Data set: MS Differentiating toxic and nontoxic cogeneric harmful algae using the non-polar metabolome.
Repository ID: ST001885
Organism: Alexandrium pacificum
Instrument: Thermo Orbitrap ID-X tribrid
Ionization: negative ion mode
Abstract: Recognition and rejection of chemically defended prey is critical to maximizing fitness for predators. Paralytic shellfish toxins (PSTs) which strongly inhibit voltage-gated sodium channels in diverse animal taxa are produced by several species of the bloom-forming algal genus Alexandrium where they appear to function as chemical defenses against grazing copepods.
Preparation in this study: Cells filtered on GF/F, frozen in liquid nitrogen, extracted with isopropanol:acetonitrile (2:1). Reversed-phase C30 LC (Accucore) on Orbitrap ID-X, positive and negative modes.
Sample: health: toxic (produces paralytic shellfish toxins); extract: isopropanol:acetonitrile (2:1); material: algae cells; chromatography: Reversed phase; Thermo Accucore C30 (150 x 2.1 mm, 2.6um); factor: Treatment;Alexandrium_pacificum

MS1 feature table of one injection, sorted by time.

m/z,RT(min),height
677.442,3.47,6.2e5
686.500,3.47,3.8e5
1632.004,3.47,3.0e5
771.483,3.47,2.4e5
1618.056,3.47,1.7e5
650.500,3.47,1.6e5
720.453,3.47,1.5e5
791.420,3.47,1.4e5
721.449,3.48,4.9e5
865.409,3.48,2.6e5
629.465,3.48,2.2e5
1145.683,3.48,2.1e5
771.546,3.48,1.9e5
641.465,3.48,1.7e5
682.526,3.48,1.6e5
759.491,3.48,1.6e5
1633.073,3.48,1.5e5
769.484,3.49,5.9e5
673.468,3.49,2.9e5
1553.956,3.49,2.5e5
805.503,3.49,2.2e5
1600.044,3.49,2.2e5
813.481,3.49,1.8e5
1437.980,3.49,1.3e5
730.475,3.50,3.1e5
173.436,3.50,2.0e5
1065.539,3.51,1.8e5
809.509,3.51,1.5e5
867.413,3.51,1.5e5
1237.778,3.51,1.4e5
1632.072,3.51,1.2e5
1366.976,3.52,4.7e5
628.461,3.52,4.7e5
640.461,3.52,4.0e5
849.585,3.52,2.6e5
1557.989,3.52,1.7e5
770.496,3.52,1.4e5
831.473,3.52,1.2e5
705.471,3.53,7.3e5
819.527,3.53,7.0e5
877.580,3.53,3.8e5
1386.981,3.53,3.2e5
1551.064,3.53,1.2e5
774.516,3.53,1.2e5
620.489,3.54,2.9e5
656.466,3.54,2.3e5
714.478,3.54,1.4e5
780.472,3.55,3.4e5
1625.101,3.55,2.5e5
1495.059,3.55,1.3e5
891.530,3.55,1.2e5
734.483,3.56,6.0e5
794.543,3.56,2.1e5
869.542,3.57,3.8e5
654.477,3.57,2.9e5
894.588,3.57,1.9e5
843.565,3.57,1.5e5
467.422,3.57,1.5e5
972.604,3.58,2.9e5
1634.191,3.58,2.5e5
1504.150,3.58,1.3e5
764.545,3.58,1.2e5
951.235,3.58,7.0e5
766.524,3.58,1.7e5
1595.155,3.59,1.3e5
653.442,3.60,4.7e5
636.429,3.60,2.6e5
842.561,3.60,2.5e5
1725.198,3.60,1.4e5
703.506,3.60,1.2e5
669.495,3.61,2.9e5
691.479,3.61,2.4e5
697.449,3.62,7.4e5
727.515,3.62,4.3e5
659.445,3.62,4.1e5
551.469,3.62,3.0e5
259.002,3.62,1.6e5
905.544,3.62,1.5e5
759.483,3.62,1.4e5
780.473,3.62,1.4e5
467.014,3.62,1.1e5
551.506,3.63,7.0e5
660.461,3.63,3.4e5
696.453,3.63,2.3e5
837.498,3.63,2.2e5
523.511,3.63,2.0e5
751.573,3.63,1.6e5
595.505,3.63,1.3e5
804.584,3.64,3.2e5
910.536,3.64,1.5e5
1733.171,3.64,1.5e5
692.482,3.64,1.4e5
702.503,3.65,3.9e5
1017.577,3.65,3.6e5
864.546,3.65,3.4e5
696.542,3.65,3.4e5
425.400,3.65,2.8e5
571.436,3.65,2.2e5
789.529,3.65,2.1e5
733.485,3.65,2.0e5
